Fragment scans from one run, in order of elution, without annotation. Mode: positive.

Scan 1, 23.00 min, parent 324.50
57.0698 10, 69.0688 11, 81.0681 10, 83.0842 11, 95.0835 20, 97.0995 15, 109.1010 11, 123.1159 16, 135.1135 12, 151.1027 16, 245.2227 20, 246.2247 13, 263.2375 49, 264.2396 17, 277.2159 11, 279.2300 26, 281.2458 100, 282.2474 35, 283.2549 17, 293.2379 10, 299.2547 24, 300.2575 10, 306.2492 9, 307.2596 11, 309.2465 12, 313.2714 14, 317.2571 23, 321.2722 13.

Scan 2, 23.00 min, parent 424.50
95.0843 9, 165.0906 12, 171.1353 12, 245.2234 10, 281.2455 10, 283.2571 15, 289.2166 13, 387.3152 11, 389.3407 36, 390.3469 13, 391.3484 15, 401.3386 32, 402.3417 11, 403.3508 49, 404.3552 16, 405.3686 100, 406.3737 28, 407.3380 41, 409.3346 34, 411.3309 11, 413.3391 32, 414.3446 10, 415.3529 41, 416.3580 17, 417.3434 22, 419.3503 42, 421.3426 27, 422.3535 11.

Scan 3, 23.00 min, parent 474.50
263.2360 14, 283.2561 22, 335.2712 14, 391.3568 15, 393.3778 13, 405.3738 21, 415.3564 46, 416.3600 14, 417.3665 38, 431.3630 30, 432.3904 13, 433.3681 70, 434.3748 16, 435.3676 14, 441.3732 86, 442.3758 31, 443.3801 15, 449.3620 21, 451.3813 17, 457.3667 22, 459.3839 100, 460.3829 36, 461.3802 26, 463.3610 29, 465.3761 24, 467.3772 32, 468.3870 16, 469.3948 37.

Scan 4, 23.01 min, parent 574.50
263.2386 10, 279.2293 17, 281.2457 42, 282.2502 10, 299.2580 14, 317.2679 22, 339.2547 10, 521.4293 12, 539.4393 21, 541.4553 20, 543.4502 11, 550.4533 11, 551.4655 12, 555.4448 16, 557.3589 12, 557.4574 100, 558.4578 56, 559.3712 32, 559.4692 51, 560.3837 10, 560.4761 17, 561.4015 25, 561.4818 38, 562.4838 17, 563.4267 54, 564.4249 24, 565.4386 16, 571.4406 12.

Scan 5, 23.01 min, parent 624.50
267.0027 18, 355.0661 38, 356.0718 20, 357.0726 25, 557.4586 24, 573.4487 41, 575.4720 22, 576.4684 19, 591.4630 31, 603.3938 26, 605.4332 88, 606.4213 18, 607.4128 76, 608.4638 43, 609.4460 60, 610.1794 100, 611.1897 28, 611.4521 15, 612.1732 54, 613.1770 27, 613.4402 64, 615.4619 30, 616.4482 22, 617.3502 20, 617.4431 21, 618.4030 27, 620.4832 15, 621.4111 44.

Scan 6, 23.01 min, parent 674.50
309.2869 7, 439.1984 8, 495.2688 25, 496.2635 7, 551.3391 33, 552.3343 11, 607.3915 32, 608.3986 17, 609.3969 5, 651.4656 14, 652.4913 13, 654.4626 4, 662.4438 10, 663.4516 100, 664.4604 46, 665.4637 15, 666.4948 4, 670.5335 4.

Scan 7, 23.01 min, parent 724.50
59.0573 10, 133.0853 7, 309.2823 100, 310.3050 17, 311.3008 17, 355.0681 37, 576.4752 16, 607.4023 32, 663.4415 38, 663.4871 17, 664.4293 38, 701.4034 13, 701.4477 52, 702.4249 34, 707.4492 34, 709.5392 78, 710.4548 39, 717.4419 26, 719.5087 26, 721.4855 61.

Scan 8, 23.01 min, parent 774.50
184.0678 44, 309.2787 45, 355.0788 5, 756.5628 29, 758.5611 100, 759.2230 30, 759.5878 56, 760.5704 63, 761.2274 7, 761.4833 33, 764.2070 7, 767.5955 37.

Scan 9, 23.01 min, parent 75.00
51.0230 13, 52.0271 6, 53.0387 19, 55.0158 6, 56.0493 8, 57.0314 5, 58.0650 5, 59.0544 54, 59.8586 7, 60.0444 100, 61.0397 16, 62.0439 12, 67.0531 4, 69.0458 7, 70.0662 13, 72.0813 10, 73.0590 6.

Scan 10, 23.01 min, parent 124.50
55.0535 17, 59.0494 20, 60.0437 40, 65.0389 89, 70.0650 16, 72.0811 49, 73.0637 47, 77.0378 56, 78.0365 23, 79.0536 26, 80.0484 23, 81.0660 17, 91.0537 23, 92.0508 26, 93.0572 54, 100.0739 26, 103.0550 18, 105.0677 26, 106.0643 46, 107.0753 48, 108.0795 83, 109.0107 98, 109.0756 28, 114.0923 18, 118.0685 25, 120.0807 39, 121.0299 33, 122.0948 100.

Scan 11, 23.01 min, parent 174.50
55.0539 13, 57.0707 10, 67.0535 10, 69.0695 8, 77.0377 6, 79.0534 8, 81.0693 10, 83.0859 6, 91.0535 11, 93.0631 12, 95.0857 12, 102.0928 19, 107.0865 8, 119.0882 9, 133.1009 10, 135.1172 20, 149.0239 21, 151.1156 6, 152.1449 8, 153.1287 6, 156.0833 7, 158.0989 7, 158.1545 100, 159.1570 13, 161.1338 17, 163.1495 10, 170.0967 12, 172.1043 8.

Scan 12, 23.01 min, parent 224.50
55.0528 28, 67.0530 42, 69.0686 19, 79.0523 20, 81.0687 50, 91.0528 17, 93.0683 33, 95.0840 56, 105.0678 14, 107.0830 21, 109.1004 27, 119.0853 30, 121.1003 24, 123.1167 35, 133.1003 34, 135.1162 29, 137.1311 15, 147.1176 21, 149.0228 60, 161.1296 15, 163.1486 30, 179.1807 13, 189.1643 65, 197.1886 100, 205.1573 36, 207.1732 78, 208.1779 16, 220.1793 21.

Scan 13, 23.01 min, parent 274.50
55.0533 9, 57.0695 10, 67.0533 18, 69.0690 12, 81.0692 24, 83.0842 9, 95.0839 21, 97.0997 9, 109.0997 11, 119.0847 8, 121.1004 13, 123.1163 14, 133.1004 13, 135.1163 13, 137.1326 9, 147.1170 9, 149.0229 100, 150.0268 12, 161.1314 9, 189.1625 10, 197.1886 10, 207.1699 10, 225.1866 9, 245.2256 20, 251.2001 17, 263.2365 28, 264.2372 8, 270.2801 17.

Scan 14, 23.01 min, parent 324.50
57.0683 13, 81.0682 11, 95.0835 16, 97.0986 12, 109.0991 14, 121.1014 13, 133.1018 14, 147.1155 11, 149.1333 11, 151.1100 11, 168.1703 16, 175.1507 11, 177.1588 16, 245.2256 24, 246.2271 12, 263.2310 26, 264.2402 21, 265.2543 15, 279.2293 21, 281.2446 100, 282.2505 38, 283.2603 18, 299.2540 29, 312.3659 19, 313.2758 27, 314.2874 15, 317.2427 15, 319.2561 13.

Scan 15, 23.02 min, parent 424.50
133.0991 9, 165.0923 11, 171.1365 14, 279.2305 9, 293.2463 12, 305.2517 11, 307.2616 11, 341.0216 11, 383.3033 10, 385.3086 16, 389.3417 26, 391.3474 19, 397.3421 11, 401.3352 37, 403.3551 54, 404.3505 16, 405.3738 100, 406.3712 36, 407.3345 17, 409.3314 56, 411.3208 16, 413.3451 27, 415.3600 51, 416.3542 14, 417.3504 39, 419.3129 10, 419.3471 26, 421.3383 21.

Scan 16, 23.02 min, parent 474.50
133.0999 13, 279.2283 12, 283.2573 14, 317.2504 16, 333.2801 14, 393.3688 15, 405.3747 15, 415.3573 34, 416.3587 12, 417.3696 18, 423.3720 12, 431.3855 35, 433.3632 48, 439.3546 14, 441.3716 68, 442.3752 17, 443.3783 14, 445.3647 15, 450.3653 12, 451.3781 15, 457.3626 13, 458.3658 16, 459.3800 100, 460.3811 36, 461.3791 12, 463.3671 15, 467.3852 15, 469.3868 42.

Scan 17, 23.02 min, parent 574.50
147.1157 13, 263.2365 12, 279.2312 14, 281.2440 15, 531.4357 10, 533.4494 13, 539.4321 16, 545.4492 9, 549.4451 13, 550.4522 15, 551.3671 9, 551.4425 15, 553.3855 10, 555.4387 20, 556.4426 11, 557.3568 23, 557.4519 100, 558.4556 39, 559.3752 16, 559.4682 46, 560.4713 22, 561.3970 20, 561.4761 42, 562.5036 11, 563.4204 56, 564.4291 17, 565.4365 13, 571.4310 9.

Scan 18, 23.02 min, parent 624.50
355.0696 60, 356.0726 23, 401.3397 26, 559.4444 19, 573.4472 24, 575.4731 50, 576.4734 30, 593.4746 31, 602.4065 22, 603.4016 56, 605.4247 49, 606.4168 32, 607.3873 33, 607.4793 44, 608.4073 22, 609.4655 52, 610.1823 100, 611.1820 62, 612.1782 42, 613.1747 22, 613.4303 29, 613.4993 19, 614.1627 20, 614.3965 49, 615.4393 36, 616.4642 20, 617.3929 23, 619.4764 25.

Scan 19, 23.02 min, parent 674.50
309.2815 10, 429.0854 6, 439.2018 10, 495.2608 26, 496.2685 7, 497.2708 6, 551.3241 28, 552.3272 4, 607.3864 33, 608.3907 7, 650.4509 5, 651.4578 13, 652.4482 5, 652.5078 13, 661.4175 5, 663.4534 100, 664.4538 46, 665.4559 7.

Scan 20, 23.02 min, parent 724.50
309.2738 35, 552.3405 9, 607.3922 14, 608.3947 5, 611.5093 19, 663.4509 100, 663.5277 15, 701.4072 10, 701.4731 30, 701.5717 20, 703.4658 10, 708.5164 10, 715.5254 25, 716.5570 15, 717.4608 20, 718.4711 15, 721.4988 10.

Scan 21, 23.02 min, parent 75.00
50.0162 12, 51.0230 14, 52.0340 7, 53.0026 9, 53.0382 14, 55.0550 12, 56.0499 9, 58.0659 5, 59.0501 41, 60.0452 100, 61.0369 19, 63.9967 11, 65.0392 12, 67.0565 5, 68.0548 6, 69.0459 26, 70.0641 13, 72.0447 7, 72.0817 9, 73.0671 5.

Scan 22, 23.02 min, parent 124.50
51.0241 21, 59.0497 59, 60.0443 51, 65.0386 97, 67.0484 28, 72.0806 36, 73.0652 65, 77.0391 55, 78.0353 22, 79.0552 24, 80.0513 23, 81.0701 27, 92.0503 26, 93.0582 62, 106.0649 52, 107.0734 45, 108.0813 42, 109.0114 100, 109.0762 23, 114.0928 32, 115.0521 21, 118.0649 35, 119.0655 29, 120.0827 29, 121.0271 21, 121.0797 37, 122.0623 21, 122.0970 96.

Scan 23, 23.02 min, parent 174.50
55.0554 12, 57.0714 9, 67.0552 9, 69.0701 10, 73.0657 7, 79.0542 8, 81.0699 10, 91.0551 8, 93.0659 13, 95.0854 9, 102.0928 16, 107.0856 8, 117.0578 7, 119.0869 8, 133.0998 9, 135.1133 14, 149.0258 18, 152.1437 8, 153.1314 9, 156.0794 7, 157.0871 8, 158.0978 15, 158.1553 100, 159.1610 15, 160.0966 7, 161.1340 9, 170.0964 16, 171.1002 7.

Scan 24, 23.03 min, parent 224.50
55.0536 23, 67.0534 46, 69.0689 27, 79.0529 22, 81.0683 56, 83.0837 18, 93.0680 26, 95.0839 49, 107.0836 20, 109.0997 27, 119.0834 28, 121.0997 21, 123.1161 33, 131.0851 19, 133.0991 32, 135.1133 30, 147.1146 18, 149.0228 58, 149.0936 17, 161.1307 22, 163.1476 24, 189.1629 91, 195.1397 26, 197.1885 100, 205.1567 46, 207.1732 89, 208.1733 19, 220.1789 22.

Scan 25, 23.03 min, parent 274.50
55.0537 9, 57.0692 12, 67.0536 17, 69.0692 11, 71.0844 8, 81.0690 24, 83.0845 9, 95.0850 19, 97.0999 7, 109.0998 9, 121.0992 9, 123.1167 12, 133.1008 9, 135.1161 9, 147.1186 7, 149.0234 100, 150.0256 11, 155.1426 7, 161.1322 10, 175.1457 8, 189.1628 10, 197.1891 9, 207.1707 8, 225.1839 13, 245.2268 19, 251.1979 12, 263.2373 22, 270.2788 21.

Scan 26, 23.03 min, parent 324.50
57.0688 10, 69.0686 12, 81.0695 10, 95.0831 17, 109.0979 11, 123.1189 8, 133.1007 13, 147.1158 9, 149.1329 10, 161.1397 8, 171.1302 10, 211.1665 8, 245.2299 12, 263.2393 21, 264.2438 17, 277.2202 14, 279.2260 12, 281.2483 100, 282.2537 32, 283.2661 8, 295.2247 9, 299.2605 20, 305.2422 8, 312.3581 16, 313.2817 22, 315.2565 10, 317.2528 16, 321.2471 9.

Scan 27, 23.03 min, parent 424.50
151.0770 12, 165.0918 19, 171.1401 17, 177.0937 14, 261.1880 14, 265.1826 13, 283.2620 17, 293.2462 14, 349.3377 17, 373.3194 13, 383.3156 17, 389.3442 29, 391.3510 18, 401.3454 48, 403.3561 55, 404.3604 17, 405.3732 100, 406.3785 34, 407.3492 36, 409.3347 50, 411.3303 21, 413.3460 22, 414.3452 13, 415.3589 51, 417.3463 21, 419.3570 47, 420.3557 22, 421.3405 32.

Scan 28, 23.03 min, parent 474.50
263.2326 13, 317.2470 16, 335.2732 13, 393.3766 20, 413.3366 22, 415.3558 31, 416.3635 17, 417.3689 20, 423.3612 13, 431.3680 26, 432.3812 13, 433.3703 58, 434.3751 15, 435.3651 15, 441.3685 87, 442.3779 30, 443.3831 23, 447.3637 13, 449.3699 19, 457.3598 13, 459.3756 100, 460.3876 36, 461.3788 23, 463.3572 23, 467.3724 28, 468.3859 19, 469.3833 19, 471.4068 15.

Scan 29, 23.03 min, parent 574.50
147.1164 9, 161.1346 9, 279.2322 25, 281.2463 26, 317.2639 15, 521.4360 15, 533.4623 11, 539.4518 12, 541.4568 8, 542.4655 9, 547.4468 13, 549.4609 9, 550.4507 12, 551.4679 13, 555.4401 19, 556.4404 17, 557.3564 18, 557.4598 100, 558.4668 44, 559.3702 24, 559.4767 38, 560.4722 22, 561.3967 18, 561.4849 28, 562.4117 10, 563.4271 31, 564.4343 25, 565.4261 9.

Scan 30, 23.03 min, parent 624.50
279.2305 23, 355.0721 43, 356.0674 21, 557.4653 22, 573.4496 29, 575.4676 73, 576.4695 20, 591.4581 36, 593.4788 61, 601.4605 31, 604.4611 24, 605.4205 68, 607.4395 71, 608.4719 24, 609.4288 28, 610.1849 100, 610.4493 21, 610.5198 24, 611.1688 28, 611.4877 21, 612.1745 33, 612.4188 24, 613.1810 26, 613.4330 30, 615.4579 26, 615.4863 21, 616.4634 37, 617.3879 21.

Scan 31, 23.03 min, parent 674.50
309.2839 11, 310.2837 4, 439.2036 6, 495.2670 19, 496.2896 6, 551.3295 34, 552.3266 11, 607.3964 26, 608.4037 14, 609.4130 5, 651.4690 8, 652.4887 15, 654.4638 4, 657.4388 4, 659.5315 5, 661.4838 5, 663.4564 100, 664.4587 42, 665.4739 16, 666.4658 4.

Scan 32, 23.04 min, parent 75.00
53.0020 7, 53.0392 7, 55.0550 5, 59.0502 38, 60.0447 100, 61.0398 13, 63.9991 5, 65.0390 7, 69.0459 26, 70.0655 9, 72.0426 7, 72.0844 4.

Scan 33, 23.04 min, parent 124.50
51.0220 21, 53.0368 19, 59.0482 39, 60.0443 42, 65.0378 88, 72.0795 30, 73.0636 79, 77.0378 48, 78.0342 22, 80.0481 26, 81.0679 20, 89.0588 21, 91.0514 35, 92.0488 20, 93.0554 61, 94.0542 39, 103.0524 32, 106.0626 22, 107.0709 57, 108.0798 50, 109.0083 100, 109.0747 45, 110.0570 44, 114.0882 26, 118.0660 32, 120.0809 21, 121.0796 35, 122.0942 82.

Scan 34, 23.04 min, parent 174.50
55.0535 7, 57.0685 8, 67.0528 7, 69.0678 7, 73.0646 6, 79.0532 8, 81.0683 10, 91.0524 6, 93.0651 10, 95.0851 11, 102.0906 19, 107.0814 7, 115.0524 6, 119.0839 6, 121.1001 8, 130.0641 6, 133.0966 5, 135.1130 13, 149.0231 17, 152.1410 9, 156.0793 5, 158.0970 14, 158.1526 100, 159.1566 14, 161.1297 11, 163.1475 6, 170.0917 13, 172.1014 11.

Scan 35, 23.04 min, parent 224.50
55.0535 26, 57.0687 17, 67.0531 41, 69.0686 23, 79.0529 21, 81.0683 59, 91.0515 20, 93.0677 33, 95.0843 63, 107.0840 19, 109.1005 31, 119.0835 30, 121.0994 19, 123.1137 27, 133.0987 29, 135.1150 19, 137.0934 18, 137.1308 15, 147.1174 23, 149.0214 58, 161.1328 25, 163.1467 24, 179.1779 19, 189.1621 71, 197.1886 100, 205.1575 37, 207.1730 85, 208.1765 14.

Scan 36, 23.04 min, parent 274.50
55.0545 8, 57.0700 11, 67.0542 21, 69.0698 13, 81.0699 27, 83.0854 10, 93.0699 10, 95.0849 23, 97.1002 9, 109.1011 12, 119.0857 9, 121.1013 12, 123.1162 12, 133.1018 14, 135.1162 14, 137.1323 11, 147.1169 9, 149.0234 100, 150.0279 9, 161.1326 9, 189.1636 10, 197.1905 11, 207.1730 12, 225.1847 16, 245.2265 23, 251.1988 17, 263.2370 29, 270.2796 22.

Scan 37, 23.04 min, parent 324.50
81.0693 15, 83.0853 16, 95.0861 24, 121.1018 26, 133.1003 19, 155.1439 13, 167.1433 14, 185.1178 17, 241.1923 17, 242.1998 17, 245.1941 17, 263.2426 33, 264.2484 27, 279.2312 21, 281.2477 100, 282.2520 38, 283.2629 19, 291.2379 14, 295.2316 31, 299.2635 40, 300.2635 23, 303.2330 14, 305.2545 21, 309.2677 22, 312.3675 20, 314.3712 24, 315.2442 20, 321.2741 38.

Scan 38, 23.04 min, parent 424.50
151.0778 16, 165.0913 26, 171.1395 20, 199.1506 16, 275.2059 21, 321.2683 16, 383.2950 24, 389.3434 29, 391.3422 33, 401.3424 50, 403.3582 70, 404.3591 25, 405.3728 100, 406.3804 35, 407.3241 49, 408.3529 18, 409.3333 86, 410.3250 15, 411.3176 15, 413.2907 20, 413.3433 24, 415.3526 41, 416.3591 16, 417.3481 48, 419.3467 49, 420.3661 19, 421.3297 35, 422.3394 25.

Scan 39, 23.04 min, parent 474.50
281.2447 16, 307.2587 14, 315.2650 15, 341.0168 20, 373.3373 22, 393.3675 19, 415.3539 24, 416.3651 18, 423.3641 19, 429.0822 17, 431.3713 30, 433.3757 35, 435.3712 13, 439.3653 14, 441.3723 58, 442.3761 29, 445.1262 18, 445.3830 17, 449.3623 24, 452.3745 13, 457.3661 27, 459.3829 100, 460.3805 44, 461.3831 28, 463.3735 20, 464.3605 16, 467.3678 15, 469.3944 30.

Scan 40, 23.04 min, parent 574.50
245.2278 10, 279.2307 16, 281.2480 19, 317.2634 18, 389.3446 13, 403.3590 11, 523.4495 11, 539.4406 18, 541.4515 11, 549.4490 15, 550.4556 16, 551.4650 15, 553.4316 17, 555.4360 21, 556.4394 14, 557.3600 17, 557.4534 100, 558.4598 34, 559.3680 22, 559.4713 50, 560.4836 14, 561.4182 14, 561.4850 27, 562.4871 16, 563.4272 46, 564.4319 23, 565.4438 13, 567.4527 13.

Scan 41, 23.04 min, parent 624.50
221.0910 17, 281.0472 21, 283.2590 23, 309.2861 26, 355.0729 51, 439.2135 18, 557.4686 29, 575.4611 46, 591.4653 21, 593.4893 62, 601.4565 26, 602.4574 17, 603.3926 43, 603.4133 32, 605.4036 41, 606.4241 32, 607.4449 76, 608.3936 59, 608.4634 32, 609.4828 96, 610.1876 100, 611.1752 22, 611.1962 35, 612.1912 22, 613.1948 52, 614.4640 24, 615.4683 35, 617.4215 17.

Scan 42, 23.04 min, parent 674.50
309.2764 7, 355.0566 5, 439.2124 13, 495.2670 16, 551.3228 36, 552.3216 5, 607.3894 26, 608.4050 20, 651.4506 10, 652.4891 16, 653.4913 6, 663.4548 100, 664.4614 61, 665.4630 14.

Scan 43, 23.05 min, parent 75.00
50.0159 6, 51.0240 7, 53.0020 5, 53.0386 14, 54.0416 5, 55.0555 8, 56.0511 4, 58.0279 7, 59.0528 61, 59.8665 6, 60.0448 100, 60.0776 6, 61.0455 16, 65.0397 5, 69.0449 11, 70.0648 5, 72.0446 5, 73.0543 4.

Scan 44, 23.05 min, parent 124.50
51.0224 24, 55.0535 23, 59.0492 49, 60.0433 51, 65.0377 88, 67.0423 28, 72.0800 52, 73.0630 70, 77.0381 81, 79.0527 46, 80.0493 20, 91.0525 45, 92.0484 28, 93.0555 68, 103.0544 29, 106.0623 65, 107.0729 45, 108.0790 57, 109.0086 71, 109.0775 28, 110.0576 21, 114.0907 37, 118.0637 28, 120.0805 27, 121.0342 20, 121.0827 22, 122.0590 20, 122.0943 100.

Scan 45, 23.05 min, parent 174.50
55.0542 9, 57.0702 6, 67.0528 6, 69.0682 6, 81.0674 9, 91.0519 7, 93.0636 11, 95.0837 9, 102.0895 12, 105.0686 6, 115.0539 6, 119.0852 7, 121.0997 5, 130.0620 6, 135.1086 18, 149.0222 19, 152.1428 9, 156.0783 5, 157.0838 6, 158.0972 12, 158.1526 100, 159.1551 10, 161.1304 7, 163.1360 8, 164.1015 7, 169.0874 6, 170.0962 14, 171.0967 6.

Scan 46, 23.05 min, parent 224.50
55.0533 23, 67.0535 42, 69.0689 19, 81.0686 46, 83.0842 16, 91.0527 16, 93.0691 18, 95.0843 63, 97.1018 15, 105.0688 16, 109.1003 35, 119.0854 24, 121.0989 24, 123.1154 24, 133.0999 34, 135.1157 20, 137.0950 13, 147.1155 20, 149.0219 49, 163.1461 20, 179.1782 16, 189.1633 73, 197.1882 100, 198.1963 14, 205.1574 31, 207.1736 100, 219.1738 15, 220.1796 18.

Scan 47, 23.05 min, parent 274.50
57.0696 7, 67.0536 10, 69.0684 6, 81.0699 14, 83.0846 6, 95.0848 13, 107.0855 5, 109.1001 7, 119.0848 5, 121.0293 5, 121.1020 7, 123.1172 8, 133.1018 7, 135.1177 5, 147.1189 7, 149.0237 100, 150.0254 7, 161.1331 6, 189.1637 7, 197.1910 8, 205.0847 8, 207.1749 11, 225.1845 11, 245.2284 12, 251.2012 7, 263.2381 15, 270.2791 17, 271.2821 5.

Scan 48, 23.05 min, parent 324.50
57.0692 26, 69.0679 25, 71.0852 29, 81.0704 32, 95.0840 25, 121.1026 29, 133.0967 32, 151.0987 25, 179.1431 26, 246.2341 31, 263.2404 61, 264.2451 41, 277.2227 30, 279.2332 37, 281.2443 100, 282.2487 80, 283.2589 28, 291.2307 31, 293.2233 29, 295.2401 36, 299.2585 35, 307.2644 56, 309.2393 27, 313.2597 56, 315.2516 36, 317.2560 36, 321.1353 31, 321.2851 34.

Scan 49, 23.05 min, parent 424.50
151.0739 18, 165.0904 17, 185.1110 21, 261.1912 15, 283.2604 15, 294.2105 15, 309.2737 26, 317.2968 16, 373.3374 19, 387.3778 23, 389.3408 29, 395.3138 21, 399.3248 19, 401.3427 50, 402.3424 16, 403.3547 62, 404.3565 16, 405.2932 18, 405.3737 100, 406.3819 16, 407.3208 33, 409.3299 87, 410.3270 33, 413.3369 30, 415.3603 30, 419.3506 46, 421.3302 31, 422.3618 22.

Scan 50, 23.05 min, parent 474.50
309.2768 27, 341.0140 18, 367.3617 26, 393.3724 28, 413.3595 24, 415.3589 31, 425.3398 18, 431.3875 26, 432.3820 20, 433.3687 63, 434.3742 20, 439.3578 25, 441.3789 73, 442.3756 53, 445.1201 20, 447.3665 21, 449.3607 30, 453.3729 22, 457.3601 26, 458.4013 20, 459.3859 100, 460.3875 31, 461.3879 21, 463.3701 47, 464.3712 27, 465.3699 24, 467.3707 53, 469.3874 37.

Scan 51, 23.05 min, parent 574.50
147.1187 10, 279.2303 15, 281.2466 13, 299.2607 11, 317.2713 9, 403.3595 15, 463.3811 9, 521.4373 14, 523.4294 11, 532.4462 10, 535.4008 11, 539.4366 15, 551.4306 10, 555.4474 12, 557.3436 11, 557.4606 100, 558.4595 28, 559.3682 21, 559.4653 51, 560.4890 12, 561.4039 14, 561.4907 29, 562.4152 10, 562.4875 10, 563.4338 42, 564.4312 30, 565.4442 29, 567.4659 13.

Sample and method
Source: Homo sapiens
Acquired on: TripleTOF 5600+
Method: SWATH positive mode
Material: serum
Clinical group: NASH without carcinoma
Title: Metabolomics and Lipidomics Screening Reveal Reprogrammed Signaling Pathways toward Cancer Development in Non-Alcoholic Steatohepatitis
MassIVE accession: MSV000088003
